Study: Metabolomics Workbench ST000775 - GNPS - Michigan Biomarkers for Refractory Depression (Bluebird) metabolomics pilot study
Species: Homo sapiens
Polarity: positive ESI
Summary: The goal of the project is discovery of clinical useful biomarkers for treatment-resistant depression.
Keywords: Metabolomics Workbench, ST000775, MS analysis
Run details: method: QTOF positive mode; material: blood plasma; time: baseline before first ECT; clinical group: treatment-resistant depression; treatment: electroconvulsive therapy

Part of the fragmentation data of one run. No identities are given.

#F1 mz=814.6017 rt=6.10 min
{184.0735, 207}
{629.5414, 59}
{754.5338, 44}
{756.5530, 999}

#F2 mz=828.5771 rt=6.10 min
{146.9816, 39}
{184.0732, 87}
{623.5024, 115}
{645.4843, 874}
{769.4767, 999}
{770.5661, 382}
{825.8917, 45}

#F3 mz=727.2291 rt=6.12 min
{184.0748, 50}
{544.5011, 336}
{586.4787, 138}
{586.5062, 36}
{668.4978, 999}

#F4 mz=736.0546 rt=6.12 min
{125.0015, 63}
{184.0747, 999}
{185.0766, 453}
{186.0772, 329}
{187.0825, 45}
{732.5470, 316}
{734.2183, 45}

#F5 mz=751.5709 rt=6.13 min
{86.1037, 7}
{476.3094, 15}
{476.3341, 13}
{478.3220, 20}
{478.3329, 13}
{528.5325, 7}
{549.4936, 5}
{568.5049, 136}
{623.4082, 8}
{623.4384, 6}
{692.4954, 173}
{711.4336, 6}
{749.1259, 6}
{751.5614, 999}

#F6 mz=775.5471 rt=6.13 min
{184.0731, 537}
{478.3258, 647}
{717.5757, 999}
{770.5649, 169}

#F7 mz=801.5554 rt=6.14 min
{184.0732, 165}
{219.1753, 507}
{743.5571, 22}
{780.5583, 17}
{784.5303, 99}
{801.5604, 999}

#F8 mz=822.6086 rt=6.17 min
{125.0008, 30}
{184.0728, 923}
{764.5574, 999}
{806.5620, 253}

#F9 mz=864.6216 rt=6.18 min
{184.0739, 123}
{806.5649, 999}
{864.6191, 120}

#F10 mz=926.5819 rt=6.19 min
{184.0732, 116}
{732.5520, 999}
{926.5764, 267}

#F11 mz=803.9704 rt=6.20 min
{184.0733, 671}
{185.0757, 71}
{621.4856, 71}
{745.4761, 51}
{782.5662, 860}
{783.5720, 999}
{784.5733, 318}

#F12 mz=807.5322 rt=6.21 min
{86.0980, 45}
{125.0002, 106}
{184.0731, 999}
{184.8502, 38}
{184.9627, 72}
{185.0757, 372}
{496.3356, 34}
{497.3386, 41}
{804.9831, 218}

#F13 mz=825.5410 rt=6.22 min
{125.0001, 17}
{184.0730, 183}
{185.0753, 38}
{367.1892, 16}
{478.3275, 131}
{550.3365, 135}
{623.4979, 69}
{661.4053, 13}
{661.4597, 12}
{697.4275, 53}
{697.9204, 13}
{712.2819, 15}
{767.5808, 251}
{767.6270, 19}
{783.5872, 38}
{785.4590, 24}
{806.5386, 38}
{806.5566, 29}
{806.5874, 12}
{808.5663, 109}
{822.8839, 25}
{825.5459, 999}

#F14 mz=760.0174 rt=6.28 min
{86.0981, 40}
{125.0006, 97}
{184.0737, 999}
{185.0763, 354}
{186.0778, 40}
{757.1371, 56}

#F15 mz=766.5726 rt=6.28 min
{184.0733, 338}
{623.5020, 37}
{624.5017, 57}
{625.5079, 386}
{758.5663, 764}
{766.5651, 999}

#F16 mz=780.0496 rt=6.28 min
{184.0730, 477}
{185.0759, 56}
{597.4756, 50}
{721.4760, 86}
{758.5682, 726}
{759.5712, 999}
{760.5731, 556}

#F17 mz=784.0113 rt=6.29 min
{125.0000, 56}
{184.0735, 999}
{185.0763, 228}
{781.0511, 42}

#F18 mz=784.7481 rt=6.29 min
{125.0000, 54}
{184.0737, 999}
{185.0764, 493}
{186.0777, 230}
{782.0557, 106}

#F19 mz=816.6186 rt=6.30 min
{184.0731, 153}
{758.5659, 999}
{816.6161, 161}

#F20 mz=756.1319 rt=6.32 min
{184.0739, 999}
{185.0752, 51}

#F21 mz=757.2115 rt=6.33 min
{125.0032, 30}
{184.0738, 999}
{185.0755, 110}
{733.5515, 50}

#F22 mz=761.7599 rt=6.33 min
{125.0001, 37}
{184.0733, 999}
{185.0764, 554}
{186.0779, 427}
{187.0802, 66}
{759.1308, 91}

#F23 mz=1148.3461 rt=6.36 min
{184.0731, 69}
{597.4822, 38}
{721.4777, 66}
{758.5644, 747}
{759.5699, 80}
{780.5462, 999}
{781.5518, 100}
{1148.3339, 173}

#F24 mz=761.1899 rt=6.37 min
{124.9998, 41}
{184.0740, 999}
{185.0768, 364}
{186.0782, 209}

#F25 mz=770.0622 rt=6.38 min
{184.0732, 76}
{579.5320, 162}
{580.5368, 999}
{581.5405, 373}
{752.5486, 53}
{753.5563, 32}
{758.5634, 98}
{759.5693, 86}

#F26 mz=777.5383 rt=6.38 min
{184.0732, 44}
{443.2508, 13}
{478.2569, 11}
{478.3289, 106}
{490.2881, 7}
{502.2621, 6}
{502.3276, 147}
{503.3294, 9}
{521.2996, 9}
{575.5015, 62}
{576.5170, 7}
{580.5336, 12}
{581.5578, 8}
{637.4204, 13}
{649.4274, 34}
{649.9266, 10}
{664.2546, 12}
{737.4349, 39}
{758.5699, 42}
{759.5613, 17}
{759.6248, 7}
{777.5403, 999}

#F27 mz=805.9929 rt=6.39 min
{184.0737, 999}
{623.4993, 107}
{747.4939, 165}
{784.5779, 370}
{785.5828, 455}
{786.5889, 142}
{803.9833, 31}

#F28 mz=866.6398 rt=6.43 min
{184.0744, 114}
{808.5833, 999}
{866.6359, 169}

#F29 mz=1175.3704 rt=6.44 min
{184.0737, 111}
{746.5663, 152}
{747.5750, 126}
{758.5687, 362}
{759.5685, 101}
{780.5563, 62}
{781.5513, 54}
{782.5665, 155}
{784.5818, 999}
{785.5861, 441}
{786.5898, 117}
{806.5627, 134}
{807.5637, 130}
{808.5805, 375}
{809.5843, 46}
{1175.3549, 167}

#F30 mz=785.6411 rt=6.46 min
{86.0982, 41}
{125.0006, 111}
{184.0736, 999}
{184.8512, 47}
{184.9637, 66}
{185.0758, 385}
{523.3561, 31}
{602.5188, 34}
{783.0703, 212}

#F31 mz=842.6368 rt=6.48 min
{184.0740, 135}
{784.5805, 999}
{842.6321, 152}

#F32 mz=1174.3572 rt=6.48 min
{184.0723, 72}
{746.5686, 331}
{747.5757, 41}
{758.5653, 145}
{772.5892, 31}
{780.5452, 244}
{784.5818, 999}
{785.5739, 80}
{785.6021, 49}
{806.5708, 370}
{1174.3475, 132}

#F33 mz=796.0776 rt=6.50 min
{184.0732, 999}
{579.5325, 287}
{580.5349, 145}
{601.5211, 35}
{602.5186, 31}
{623.4984, 129}
{624.4999, 94}
{747.4889, 154}
{748.4952, 119}
{784.5803, 941}
{785.5817, 802}
{786.5877, 52}
{790.5679, 62}
{796.0750, 117}

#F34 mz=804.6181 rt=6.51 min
{184.0728, 458}
{478.3238, 34}
{528.3409, 36}
{621.4803, 38}
{746.5675, 253}
{782.5667, 39}
{783.5677, 46}
{784.5815, 999}
{785.5833, 70}

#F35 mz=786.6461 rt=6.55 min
{125.0004, 62}
{184.0739, 999}
{185.0766, 531}
{186.0782, 267}
{784.0707, 140}

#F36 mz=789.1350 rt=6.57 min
{146.9821, 33}
{184.0732, 615}
{185.0762, 152}
{186.0777, 166}
{187.0808, 45}
{605.4885, 60}
{606.4937, 74}
{625.5104, 38}
{729.4818, 286}
{730.4833, 354}
{731.6046, 999}
{758.5640, 34}
{759.5778, 33}
{772.5721, 38}
{784.5664, 45}
{784.6004, 34}
{785.5871, 35}

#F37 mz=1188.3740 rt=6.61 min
{184.0725, 228}
{734.5654, 160}
{735.5629, 137}
{758.5603, 98}
{766.5723, 250}
{767.5740, 92}
{768.5801, 63}
{772.5869, 276}
{773.5793, 254}
{784.5794, 999}
{785.5850, 463}
{786.5845, 83}
{796.5750, 146}
{797.5788, 129}
{806.5563, 185}
{807.5779, 104}
{808.5754, 559}
{809.5854, 95}
{810.5974, 334}
{811.5985, 138}
{832.5758, 231}
{834.6059, 87}

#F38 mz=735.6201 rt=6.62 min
{125.0004, 63}
{184.0742, 999}
{185.0768, 396}
{733.2190, 101}

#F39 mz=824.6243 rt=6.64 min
{184.0731, 321}
{185.0760, 33}
{766.5704, 999}

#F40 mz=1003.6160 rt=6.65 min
{184.0723, 82}
{808.5840, 151}
{809.5887, 999}
{1003.6118, 270}

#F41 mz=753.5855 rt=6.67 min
{184.0730, 9}
{385.2753, 12}
{478.3143, 9}
{570.5227, 143}
{580.5330, 7}
{612.5253, 48}
{694.5082, 245}
{734.5699, 15}
{751.1260, 17}
{753.5808, 999}

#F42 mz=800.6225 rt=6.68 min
{184.0742, 397}
{185.0775, 48}
{742.5735, 999}
{772.5911, 34}
{773.5856, 37}

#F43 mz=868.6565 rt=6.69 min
{184.0733, 116}
{810.5980, 999}
{868.6484, 182}

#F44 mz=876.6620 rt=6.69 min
{184.0734, 123}
{761.5885, 39}
{779.5610, 46}
{818.6038, 999}

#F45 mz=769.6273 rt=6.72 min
{184.0735, 654}
{185.0761, 124}
{628.5347, 49}
{760.5820, 999}
{761.5856, 905}
{762.5885, 82}

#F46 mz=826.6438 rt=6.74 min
{184.0731, 175}
{766.6061, 44}
{768.5887, 999}
{826.6543, 178}

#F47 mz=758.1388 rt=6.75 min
{184.0739, 999}
{185.0761, 54}

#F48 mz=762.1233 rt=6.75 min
{86.0980, 34}
{125.0006, 72}
{184.0738, 999}
{185.0764, 320}
{186.0780, 54}
{759.1367, 51}

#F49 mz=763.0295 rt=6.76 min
{125.0004, 51}
{184.0737, 999}
{185.0766, 356}
{186.0779, 157}
{760.1473, 37}

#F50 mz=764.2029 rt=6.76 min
{125.0000, 39}
{184.0733, 999}
{185.0763, 464}
{186.0775, 385}
{187.0797, 87}
{579.5368, 125}
{761.5994, 44}
{762.1331, 38}

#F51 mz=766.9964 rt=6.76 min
{125.0012, 83}
{184.0731, 999}
{185.0788, 38}
{341.2941, 43}
{526.3206, 48}
{577.5241, 84}
{579.5219, 34}
{580.5381, 34}
{583.5233, 34}
{625.4947, 79}
{625.5217, 551}
{625.5622, 58}
{626.5043, 194}
{626.5361, 247}
{626.5711, 35}
{707.4814, 74}
{707.5098, 49}
{757.6190, 51}
{760.5956, 64}

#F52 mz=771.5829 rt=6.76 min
{184.0735, 873}
{185.0760, 124}
{577.5148, 38}
{599.4987, 103}
{723.4890, 143}
{760.5826, 999}
{761.5843, 141}
{762.5903, 46}
{763.5920, 47}

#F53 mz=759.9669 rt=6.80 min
{125.0003, 61}
{184.0739, 999}
{496.3392, 35}
{758.1456, 103}

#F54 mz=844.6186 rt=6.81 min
{184.0736, 204}
{786.5995, 999}
{834.5963, 79}
{835.6052, 132}
{836.6072, 121}
{837.6115, 52}
{844.6282, 468}

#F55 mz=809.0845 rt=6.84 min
{146.9820, 46}
{184.0733, 999}
{185.0763, 45}
{603.5248, 44}
{604.5383, 40}
{625.4914, 44}
{625.5141, 124}
{626.5201, 102}
{674.5182, 55}
{749.5071, 182}
{750.5010, 69}
{750.5286, 60}
{760.5832, 154}
{761.5880, 73}
{782.5430, 52}
{782.5745, 101}
{783.5784, 134}
{786.5817, 43}
{787.5930, 39}
{788.6092, 80}
{789.6257, 32}
{809.0894, 55}

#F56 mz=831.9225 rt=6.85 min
{184.0736, 487}
{185.0755, 43}
{649.5159, 127}
{773.5103, 128}
{810.5989, 979}
{811.6013, 999}
{812.6051, 161}

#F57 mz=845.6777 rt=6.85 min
{184.0734, 138}
{786.5993, 71}
{787.6027, 999}

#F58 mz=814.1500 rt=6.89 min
{124.9997, 46}
{184.0738, 999}
{185.0764, 355}
{186.0773, 273}
{187.0810, 37}
{526.3318, 44}
{810.5988, 225}

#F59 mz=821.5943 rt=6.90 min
{184.0734, 999}
{185.0769, 111}
{649.5186, 75}
{773.5099, 93}
{786.5994, 30}
{810.5932, 529}
{811.5976, 113}
{812.5987, 40}
{813.6243, 42}

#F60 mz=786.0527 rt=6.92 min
{86.0979, 41}
{125.0004, 99}
{184.0735, 999}
{184.8501, 45}
{184.9630, 83}
{185.1686, 38}
{524.3708, 77}
{603.5288, 31}
{784.0805, 180}

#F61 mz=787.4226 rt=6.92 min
{86.0977, 45}
{125.0004, 103}
{184.0733, 999}
{184.8506, 43}
{184.9627, 62}
{185.0755, 329}
{524.3688, 41}
{525.3726, 50}
{785.0801, 191}

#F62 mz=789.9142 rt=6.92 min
{125.0008, 35}
{184.0740, 999}
{185.0769, 478}
{186.0782, 350}
{187.0810, 48}
{787.0659, 85}
{787.6042, 33}

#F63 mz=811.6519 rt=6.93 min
{86.0982, 34}
{125.0006, 87}
{184.0740, 999}
{184.9634, 60}
{185.0766, 373}
{524.3704, 31}
{525.3759, 39}
{809.0069, 179}
